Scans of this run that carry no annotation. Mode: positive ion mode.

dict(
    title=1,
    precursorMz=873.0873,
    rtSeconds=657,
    mass_to_charge=[157.1261,184.0744,200.1202,203.1264,475.2858,591.3779,649.4155,650.4273,707.4518,765.4998,849.5833,870.0997,870.6035,873.0837],
    intensity=[2,2,1,1,2,3,3,1,2,2,2,2,3,100]
)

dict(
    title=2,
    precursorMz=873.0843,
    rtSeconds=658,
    mass_to_charge=[87.0446,117.0904,184.0695,417.2485,475.2907,591.3790,601.5198,649.4239,707.4577,766.5094,823.5545,849.5822,870.6146,873.0846],
    intensity=[2,2,2,2,3,2,2,3,5,2,2,2,2,100]
)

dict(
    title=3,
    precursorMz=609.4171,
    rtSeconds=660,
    mass_to_charge=[177.1030,310.3108,609.4169],
    intensity=[9,5,100]
)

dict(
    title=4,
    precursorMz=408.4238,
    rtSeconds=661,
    mass_to_charge=[72.0484,128.1447,139.1372,156.1399,157.1430,296.3333,324.3276,334.3474,380.4305,408.4236],
    intensity=[1,3,1,27,2,1,2,1,1,100]
)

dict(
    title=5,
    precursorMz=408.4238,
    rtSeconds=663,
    mass_to_charge=[72.0450,82.0658,85.1011,128.1435,129.1479,138.1260,139.1388,156.1398,157.1421,320.3354,324.3282,334.3505,380.4291,408.4239],
    intensity=[1,1,1,2,1,1,1,23,2,1,3,1,1,100]
)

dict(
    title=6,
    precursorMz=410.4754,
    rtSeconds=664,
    mass_to_charge=[85.1026,115.9679,156.1400,186.2188,270.2823,408.4229,410.4756],
    intensity=[2,2,11,2,1,22,100]
)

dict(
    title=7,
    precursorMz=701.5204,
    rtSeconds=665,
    mass_to_charge=[135.1191,149.1373,265.2529,339.2936,578.5294,579.5292,600.5106,601.5269,602.5256,603.5401,604.5412,605.5512,698.4494,698.9627],
    intensity=[9,9,17,21,8,7,11,23,9,100,41,8,12,11]
)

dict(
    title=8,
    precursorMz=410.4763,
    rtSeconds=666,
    mass_to_charge=[139.1357,156.1405,186.2218,214.2558,242.2518,243.2549,256.2671,334.3517,408.4251,410.4749],
    intensity=[3,12,3,2,2,1,2,3,35,100]
)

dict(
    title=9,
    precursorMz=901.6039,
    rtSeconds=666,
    mass_to_charge=[305.9827,417.2542,475.2926,591.3751,649.4119,650.4162,707.4581,765.4918,823.5485,878.6298,881.5887,899.1363,899.6243,901.6039],
    intensity=[2,3,3,2,4,2,2,2,2,2,2,3,2,100]
)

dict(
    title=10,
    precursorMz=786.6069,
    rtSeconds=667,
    mass_to_charge=[184.0747,185.0783,786.6050],
    intensity=[100,8,12]
)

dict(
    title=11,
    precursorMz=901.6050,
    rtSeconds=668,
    mass_to_charge=[87.0457,200.1207,417.2482,475.2829,533.3334,591.3787,649.4288,707.4648,823.5479,878.6014,881.5830,899.1321,899.6197,901.6049],
    intensity=[3,2,2,2,4,5,3,3,2,2,2,2,3,100]
)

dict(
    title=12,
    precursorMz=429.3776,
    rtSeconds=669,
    mass_to_charge=[137.0976,149.0971,163.1149,164.0850,165.0927,166.0959,175.1143,177.0926,178.0966,191.1092,205.1240,219.1405,233.1569,429.3766],
    intensity=[4,9,12,16,100,12,4,15,6,16,15,8,5,13]
)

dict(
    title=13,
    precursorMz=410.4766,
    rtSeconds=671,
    mass_to_charge=[156.1394,158.1547,186.1837,186.2207,408.4198,410.4760],
    intensity=[2,3,2,3,7,100]
)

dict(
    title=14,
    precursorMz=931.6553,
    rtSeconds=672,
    mass_to_charge=[117.0964,157.1047,157.1218,186.1243,244.1679,389.2572,563.3859,621.4225,931.6530],
    intensity=[3,3,3,7,3,3,3,4,100]
)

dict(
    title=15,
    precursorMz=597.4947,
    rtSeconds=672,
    mass_to_charge=[93.0696,95.0875,107.0873,109.1018,110.1048,121.1020,123.1189,124.0914,133.1020,147.1200,161.1342,263.2379,595.3876,597.4941],
    intensity=[9,13,11,12,7,19,11,10,14,7,13,11,17,100]
)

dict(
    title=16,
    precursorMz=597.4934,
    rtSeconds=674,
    mass_to_charge=[81.0713,93.0703,95.0861,107.0868,109.1028,121.1014,133.1016,135.1163,147.1191,149.1333,161.1345,261.2258,263.2403,597.4937],
    intensity=[12,9,15,11,10,19,10,17,10,11,10,10,14,100]
)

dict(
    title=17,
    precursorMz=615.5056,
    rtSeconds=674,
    mass_to_charge=[121.1035,135.1178,149.1281,163.1498,173.1348,261.2231,263.2376,287.2410,335.2540,337.2750,523.4531,597.4904,598.4886,615.5046],
    intensity=[7,10,8,10,7,15,6,6,10,24,8,18,10,100]
)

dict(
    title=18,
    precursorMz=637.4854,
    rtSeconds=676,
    mass_to_charge=[335.2658,336.2647,337.2791,637.4857],
    intensity=[7,4,6,100]
)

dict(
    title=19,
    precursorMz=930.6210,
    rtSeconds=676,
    mass_to_charge=[87.0469,117.0907,157.1203,200.1212,417.2478,475.2921,533.3293,563.3826,592.3788,649.4273,765.5130,823.5510,928.6392,930.6272],
    intensity=[3,3,5,3,3,4,3,2,3,6,3,3,2,100]
)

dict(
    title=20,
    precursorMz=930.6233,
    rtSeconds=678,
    mass_to_charge=[99.0810,157.1236,417.2545,533.3321,577.5278,578.5290,591.3817,603.5423,649.4277,707.4543,765.4955,766.5057,928.6566,930.6271],
    intensity=[4,3,3,3,5,4,3,4,4,4,3,3,3,100]
)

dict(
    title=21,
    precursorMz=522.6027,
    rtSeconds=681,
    mass_to_charge=[242.2872,256.2657,270.3182,271.3217,284.2993,313.2772,506.5347,507.5341,520.5840,522.6047],
    intensity=[2,4,4,2,2,1,9,5,11,100]
)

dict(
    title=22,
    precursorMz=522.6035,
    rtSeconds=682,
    mass_to_charge=[240.2669,242.2795,270.3149,282.3194,506.5314,507.5393,520.5377,520.5876,522.6027],
    intensity=[2,2,4,2,9,4,2,14,100]
)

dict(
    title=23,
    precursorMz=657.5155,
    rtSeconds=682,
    mass_to_charge=[317.2132,341.3062,373.2439,657.5144],
    intensity=[17,5,9,100]
)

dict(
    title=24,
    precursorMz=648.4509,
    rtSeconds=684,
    mass_to_charge=[313.2044,648.4486],
    intensity=[4,100]
)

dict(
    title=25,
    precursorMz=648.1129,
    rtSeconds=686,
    mass_to_charge=[117.0925,563.3758,622.4370,632.4285,648.1130],
    intensity=[4,3,4,4,100]
)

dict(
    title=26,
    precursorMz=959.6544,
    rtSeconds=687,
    mass_to_charge=[200.1247,206.1433,417.2498,533.3262,591.3829,679.4731,707.4726,795.5508,823.5528,959.6482],
    intensity=[3,3,4,4,3,3,3,3,4,100]
)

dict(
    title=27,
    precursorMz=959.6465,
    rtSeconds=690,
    mass_to_charge=[87.0454,99.0848,258.1649,475.2922,533.3350,591.3773,603.5350,649.4180,650.4354,679.4714,766.5027,957.6748,959.6479],
    intensity=[3,5,3,5,3,2,3,4,2,2,2,5,100]
)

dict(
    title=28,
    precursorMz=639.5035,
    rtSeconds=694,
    mass_to_charge=[639.4999],
    intensity=[100]
)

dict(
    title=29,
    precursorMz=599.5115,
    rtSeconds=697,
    mass_to_charge=[81.0702,93.0717,95.0867,107.0860,109.1033,123.1195,133.1025,135.1176,137.1342,161.1333,245.2290,263.2423,264.2450,599.5112],
    intensity=[15,8,19,6,14,17,9,13,10,9,7,23,9,100]
)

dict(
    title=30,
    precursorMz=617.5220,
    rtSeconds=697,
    mass_to_charge=[331.9563,337.2787,339.3004,393.9765,477.9942,540.0117,558.0154,599.5115,600.5179,617.5239],
    intensity=[15,34,17,20,20,75,21,28,25,100]
)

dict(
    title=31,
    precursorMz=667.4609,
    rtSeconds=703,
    mass_to_charge=[665.5361,667.4541],
    intensity=[5,100]
)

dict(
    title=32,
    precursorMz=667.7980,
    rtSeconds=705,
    mass_to_charge=[438.2984,467.3175,651.4362,667.7957],
    intensity=[4,4,3,100]
)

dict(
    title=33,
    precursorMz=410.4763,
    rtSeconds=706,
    mass_to_charge=[410.4755],
    intensity=[100]
)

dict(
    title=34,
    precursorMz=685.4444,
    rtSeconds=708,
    mass_to_charge=[685.4448],
    intensity=[100]
)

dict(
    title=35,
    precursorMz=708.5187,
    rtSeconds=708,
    mass_to_charge=[439.2084,495.2722,496.2751,551.3361,552.3403,553.3426,607.3984,608.4024,609.4054,663.4626,664.4651,665.4681],
    intensity=[8,64,17,86,36,6,100,45,9,96,50,9]
)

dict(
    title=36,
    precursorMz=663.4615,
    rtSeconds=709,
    mass_to_charge=[383.1428,439.2099,440.2129,495.2724,496.2758,497.2799,551.3354,552.3378,553.3409,607.3990,608.4025,609.4055,663.4642],
    intensity=[6,27,8,100,34,4,82,32,6,53,23,4,23]
)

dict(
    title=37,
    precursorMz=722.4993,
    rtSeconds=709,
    mass_to_charge=[439.2078,495.2726,496.2748,551.3356,552.3393,607.3987,608.4014,663.4622,664.4655,685.4438,686.4464],
    intensity=[5,28,8,36,13,38,15,27,13,100,26]
)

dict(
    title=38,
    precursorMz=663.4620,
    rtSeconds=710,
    mass_to_charge=[383.1444,439.2100,440.2116,495.2727,496.2752,497.2797,551.3358,552.3377,553.3436,607.3984,608.4037,609.4064,663.4612],
    intensity=[5,28,7,100,32,6,73,26,5,47,18,4,18]
)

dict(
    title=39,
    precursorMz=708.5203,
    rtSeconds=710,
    mass_to_charge=[439.2095,495.2727,496.2773,497.2799,551.3354,552.3382,553.3387,607.3986,608.4014,609.4053,663.4617,664.4632,665.4677],
    intensity=[10,72,21,4,92,35,7,100,47,9,92,45,9]
)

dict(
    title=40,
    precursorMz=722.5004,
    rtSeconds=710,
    mass_to_charge=[495.2728,496.2741,551.3349,552.3388,607.3987,608.4014,663.4625,664.4653,685.4437,686.4478],
    intensity=[26,8,33,13,35,16,23,12,100,27]
)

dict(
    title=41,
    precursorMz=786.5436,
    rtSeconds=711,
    mass_to_charge=[123.0940,124.0882,125.0837,184.0753,495.2704,551.3355,552.3399,607.3981,608.4009,663.4622,664.4637],
    intensity=[13,100,38,4,13,16,8,23,8,19,8]
)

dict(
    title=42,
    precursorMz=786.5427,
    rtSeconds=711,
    mass_to_charge=[123.0932,124.0880,125.0842,184.0751,495.2718,551.3350,552.3340,607.3969,608.4012,663.4653,664.4639],
    intensity=[16,100,34,10,16,18,4,13,9,14,9]
)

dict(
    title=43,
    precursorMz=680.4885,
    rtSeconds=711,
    mass_to_charge=[439.2070,440.2023,495.2747,496.2736,551.3336,552.3336,607.3975,608.4030,609.3798,663.4603,664.4645,665.4636,677.4149,678.4249],
    intensity=[21,10,72,30,100,45,100,48,9,57,35,9,30,12]
)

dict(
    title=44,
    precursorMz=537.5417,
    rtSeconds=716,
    mass_to_charge=[281.2974,282.2821,283.2848,299.3089,300.3130,535.3298,537.5398],
    intensity=[14,100,19,24,6,5,5]
)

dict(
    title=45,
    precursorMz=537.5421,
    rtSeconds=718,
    mass_to_charge=[281.2996,282.2828,283.2862,299.3092,300.3133],
    intensity=[13,100,21,20,4]
)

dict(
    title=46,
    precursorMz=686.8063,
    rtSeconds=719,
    mass_to_charge=[615.4953,655.6606,683.4528,686.8075],
    intensity=[6,5,7,100]
)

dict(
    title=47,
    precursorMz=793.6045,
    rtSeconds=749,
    mass_to_charge=[109.1034,195.1021,491.3836,513.3655,514.3670,515.3710,599.5010,600.5091,621.4941,793.6019],
    intensity=[2,7,3,12,4,2,3,2,4,100]
)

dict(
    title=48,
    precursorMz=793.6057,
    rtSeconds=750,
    mass_to_charge=[195.1019,491.3731,492.3804,513.3632,514.3549,515.3647,599.5165,621.4828,622.4875,793.6024],
    intensity=[4,7,2,12,9,3,3,5,3,100]
)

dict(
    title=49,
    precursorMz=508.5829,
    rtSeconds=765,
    mass_to_charge=[507.3439,508.5839],
    intensity=[2,100]
)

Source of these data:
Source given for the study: food metagenome
Acquired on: maXis
Sample: material: walnut
Project: GFOP - subsets - Qemistree
MassIVE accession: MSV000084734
